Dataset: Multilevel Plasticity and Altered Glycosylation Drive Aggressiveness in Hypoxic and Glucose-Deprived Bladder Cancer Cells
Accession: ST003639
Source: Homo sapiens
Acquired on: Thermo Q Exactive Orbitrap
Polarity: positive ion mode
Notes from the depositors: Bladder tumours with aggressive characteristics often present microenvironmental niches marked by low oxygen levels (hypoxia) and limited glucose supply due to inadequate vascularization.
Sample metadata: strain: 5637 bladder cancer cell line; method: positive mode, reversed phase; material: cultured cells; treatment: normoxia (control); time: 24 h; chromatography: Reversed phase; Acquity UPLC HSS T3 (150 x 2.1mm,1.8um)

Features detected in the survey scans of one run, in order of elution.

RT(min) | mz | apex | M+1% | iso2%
1.18 | 293.8554 | 7.8e4 | - | -
1.18 | 181.1588 | 6.8e4 | - | -
1.18 | 148.9326 | 6.3e4 | - | -
1.20 | 222.0185 | 1.5e5 | - | -
1.20 | 135.1170 | 1.5e5 | - | -
1.20 | 142.0038 | 8.9e4 | - | -
1.20 | 238.9277 | 8.7e4 | - | -
1.20 | 190.9875 | 8.2e4 | - | -
1.20 | 117.9352 | 7.8e4 | - | -
1.20 | 257.0420 | 7.7e4 | - | -
1.20 | 166.9432 | 6.7e4 | - | -
1.20 | 177.0914 | 6.5e4 | - | -
1.22 | 129.0911 | 1.9e5 | - | -
1.22 | 149.9612 | 1.9e5 | - | -
1.22 | 129.1275 | 1.6e5 | - | -
1.22 | 157.9740 | 1.4e5 | - | -
1.22 | 195.1019 | 1.2e5 | - | -
1.22 | 215.1643 | 9.1e4 | - | -
1.22 | 260.9245 | 8.8e4 | - | -
1.22 | 121.0078 | 7.5e4 | - | -
1.22 | 155.1431 | 7.1e4 | - | -
1.22 | 120.9811 | 7.1e4 | - | -
1.22 | 208.9549 | 7.0e4 | - | -
1.22 | 200.9724 | 6.1e4 | - | -
1.22 | 277.8603 | 5.8e4 | - | -
1.25 | 233.0107 | 3.3e5 | - | -
1.25 | 112.9563 | 3.0e5 | - | -
1.25 | 89.9405 | 2.6e5 | - | -
1.25 | 157.1223 | 2.6e5 | - | -
1.25 | 135.9455 | 2.4e5 | - | -
1.25 | 111.1172 | 2.3e5 | - | -
1.25 | 199.1694 | 2.1e5 | - | -
1.25 | 221.1536 | 2.1e5 | - | -
1.25 | 371.1013 | 2.1e5 | - | -
1.25 | 297.0824 | 2.1e5 | - | -
1.25 | 208.9439 | 1.9e5 | - | -
1.25 | 97.0082 | 1.8e5 | - | -
1.25 | 145.1224 | 1.8e5 | - | -
1.25 | 275.8890 | 1.7e5 | - | -
1.25 | 105.9353 | 1.6e5 | - | -
1.25 | 146.9817 | 1.6e5 | - | -
1.25 | 205.1952 | 1.5e5 | - | -
1.25 | 223.0637 | 1.3e5 | - | -
1.25 | 176.9718 | 1.2e5 | - | -
1.25 | 271.2631 | 1.2e5 | - | -
1.25 | 78.9978 | 1.1e5 | - | -
1.25 | 83.0862 | 1.0e5 | - | -
1.25 | 187.9169 | 8.7e4 | - | -
1.25 | 219.0315 | 8.2e4 | - | -
1.25 | 128.9590 | 8.1e4 | - | -
1.25 | 236.9387 | 7.7e4 | - | -
1.25 | 214.9176 | 7.5e4 | - | -
1.25 | 259.8939 | 7.5e4 | - | -
1.25 | 93.0705 | 7.2e4 | - | -
1.25 | 143.1432 | 6.8e4 | - | -
1.25 | 246.9464 | 6.7e4 | - | -
1.25 | 249.1849 | 6.5e4 | - | -
1.27 | 115.0757 | 3.2e5 | - | -
1.27 | 81.0706 | 2.9e5 | - | -
1.27 | 118.9429 | 2.6e5 | - | -
1.27 | 90.9483 | 2.6e5 | - | -
1.27 | 136.0138 | 2.4e5 | - | -
1.27 | 85.0655 | 2.3e5 | - | -
1.27 | 127.0756 | 2.3e5 | - | -
1.27 | 135.9789 | 2.2e5 | - | -
1.27 | 75.0812 | 2.1e5 | - | -
1.27 | 117.9461 | 2.0e5 | - | -
1.27 | 156.9662 | 1.6e5 | - | -
1.27 | 120.0890 | 1.5e5 | - | -
1.27 | 445.1200 | 1.2e5 | - | -
1.27 | 153.0546 | 1.1e5 | - | -
1.27 | 83.0499 | 1.0e5 | - | -
1.27 | 167.1431 | 9.2e4 | - | -
1.27 | 162.0550 | 8.2e4 | - | -
1.27 | 97.1018 | 7.8e4 | - | -
1.27 | 193.1589 | 7.6e4 | - | -
1.27 | 129.0537 | 7.2e4 | - | -
1.29 | 156.0769 | 2.8e5 | - | -
1.29 | 202.9876 | 2.6e5 | - | -
1.29 | 136.0310 | 2.6e5 | - | -
1.29 | 153.1275 | 2.3e5 | - | -
1.29 | 146.9966 | 2.2e5 | - | -
1.29 | 275.0087 | 2.1e5 | - | -
1.29 | 95.0861 | 1.4e5 | - | -
1.29 | 89.0604 | 1.3e5 | - | -
1.29 | 265.0232 | 1.2e5 | - | -
1.29 | 115.1121 | 1.1e5 | - | -
1.29 | 229.9747 | 1.0e5 | - | -
1.29 | 97.0290 | 9.3e4 | - | -
1.29 | 197.1538 | 8.0e4 | - | -
1.29 | 127.0215 | 7.3e4 | - | -
1.29 | 109.0764 | 6.5e4 | - | -
1.31 | 156.0236 | 3.3e5 | - | -
1.31 | 322.0768 | 3.3e5 | - | -
1.31 | 211.0390 | 1.5e5 | - | -
1.31 | 146.0392 | 1.5e5 | - | -
1.31 | 228.9955 | 1.2e5 | - | -
1.31 | 214.0257 | 1.2e5 | - | -
1.31 | 91.0548 | 1.0e5 | - | -
1.35 | 268.1403 | 2.4e5 | - | -
1.35 | 136.0392 | 7.0e4 | - | -
1.39 | 99.0142 | 2.6e5 | - | -
1.39 | 74.0689 | 7.8e4 | - | -
1.39 | 181.1587 | 7.7e4 | - | -
1.39 | 221.1901 | 5.4e4 | - | -
1.42 | 131.0064 | 5.1e4 | - | -
1.44 | 160.9726 | 5.8e4 | - | -
1.44 | 159.9653 | 5.2e4 | - | -
1.46 | 232.0267 | 2.7e5 | - | -
1.46 | 216.0544 | 1.9e5 | - | -
1.46 | 130.9771 | 1.2e5 | - | -
1.46 | 250.0134 | 8.7e4 | - | -
1.46 | 162.0996 | 8.1e4 | - | -
1.48 | 213.9797 | 3.0e5 | - | -
1.48 | 136.0295 | 2.0e5 | - | -
1.48 | 369.0128 | 1.8e5 | - | -
1.48 | 198.0075 | 1.0e5 | - | -
1.48 | 195.1744 | 9.5e4 | - | -
1.48 | 537.1665 | 7.7e4 | - | -
1.48 | 174.9853 | 6.7e4 | - | -
1.50 | 105.0340 | 6.2e4 | - | -
1.50 | 149.9804 | 5.7e4 | - | -
1.52 | 100.0249 | 2.5e5 | - | -
1.52 | 136.0138 | 2.4e5 | - | -
1.52 | 148.0185 | 2.0e5 | - | -
1.52 | 179.1179 | 1.9e5 | - | -
1.52 | 120.9810 | 6.4e4 | - | -
1.52 | 140.1150 | 6.3e4 | - | -
1.52 | 117.9599 | 5.7e4 | - | -
1.52 | 164.0788 | 5.0e4 | - | -
1.54 | 136.0161 | 1.9e5 | - | -
1.54 | 218.1387 | 1.5e5 | - | -
1.54 | 113.9598 | 1.4e5 | - | -
1.54 | 177.1024 | 1.0e5 | - | -
1.54 | 294.8628 | 8.0e4 | - | -
1.54 | 186.9564 | 6.7e4 | - | -
1.54 | 261.8875 | 5.7e4 | - | -
1.57 | 122.0684 | 1.0e5 | - | -
1.57 | 98.9759 | 1.0e5 | - | -
1.57 | 108.0448 | 7.6e4 | - | -
1.57 | 115.5389 | 7.0e4 | - | -
1.57 | 134.0896 | 6.0e4 | - | -
1.59 | 195.0653 | 3.6e5 | - | -
1.59 | 113.9591 | 1.3e5 | - | -
1.59 | 219.8978 | 1.2e5 | - | -
1.59 | 141.9645 | 1.2e5 | - | -
1.59 | 138.0280 | 7.9e4 | - | -
1.59 | 247.2056 | 6.1e4 | - | -
1.59 | 171.1019 | 6.0e4 | - | -
1.61 | 130.9772 | 1.3e5 | - | -
1.61 | 164.1071 | 9.8e4 | - | -
1.61 | 226.9544 | 8.1e4 | - | -
1.61 | 249.1849 | 7.5e4 | - | -
1.63 | 173.0786 | 1.4e5 | - | -
1.63 | 151.0966 | 9.2e4 | - | -
1.63 | 90.0920 | 6.9e4 | - | -
1.63 | 281.1651 | 6.3e4 | - | -
1.65 | 141.9647 | 1.1e5 | - | -
1.65 | 237.9084 | 9.6e4 | - | -
1.65 | 149.9529 | 9.0e4 | - | -
1.65 | 129.0548 | 7.9e4 | - | -
1.65 | 219.1128 | 7.4e4 | - | -
1.65 | 138.0912 | 6.0e4 | - | -
1.67 | 110.5220 | 2.2e5 | - | -
1.67 | 169.9977 | 1.4e5 | - | -
1.67 | 275.8996 | 1.1e5 | - | -
1.67 | 274.9012 | 7.9e4 | - | -
1.67 | 223.9194 | 7.6e4 | - | -
1.67 | 120.0291 | 5.7e4 | - | -
1.70 | 164.0740 | 3.0e5 | - | -
1.70 | 172.9966 | 1.1e5 | - | -
1.70 | 178.9460 | 7.8e4 | - | -
1.70 | 150.0915 | 6.8e4 | - | -
1.70 | 115.9578 | 6.3e4 | - | -
1.72 | 248.9006 | 2.2e5 | - | -
1.72 | 218.9843 | 1.3e5 | - | -
1.72 | 224.9273 | 7.9e4 | - | -
1.72 | 191.0238 | 7.4e4 | - | -
1.72 | 167.9820 | 6.9e4 | - | -
1.72 | 222.9607 | 6.7e4 | - | -
1.72 | 136.0041 | 5.9e4 | - | -
1.74 | 107.0496 | 3.2e5 | - | -
1.74 | 136.0124 | 2.4e5 | - | -
1.74 | 113.9571 | 2.1e5 | - | -
1.74 | 109.0226 | 1.5e5 | - | -
1.74 | 176.9595 | 7.8e4 | - | -
1.74 | 176.0319 | 7.8e4 | - | -
1.76 | 258.8862 | 9.9e4 | - | -
1.76 | 285.8939 | 8.2e4 | - | -
1.76 | 207.9854 | 6.5e4 | - | -
1.76 | 124.0761 | 5.7e4 | - | -
1.76 | 143.0703 | 5.4e4 | - | -
1.78 | 195.1228 | 3.3e5 | - | -
1.78 | 243.1830 | 1.7e5 | - | -
1.78 | 113.9324 | 1.7e5 | - | -
1.78 | 246.9357 | 1.1e5 | - | -
1.78 | 98.5169 | 7.4e4 | - | -
1.78 | 244.9468 | 7.3e4 | - | -
1.78 | 98.5071 | 6.2e4 | - | -
1.80 | 158.0358 | 1.4e5 | - | -
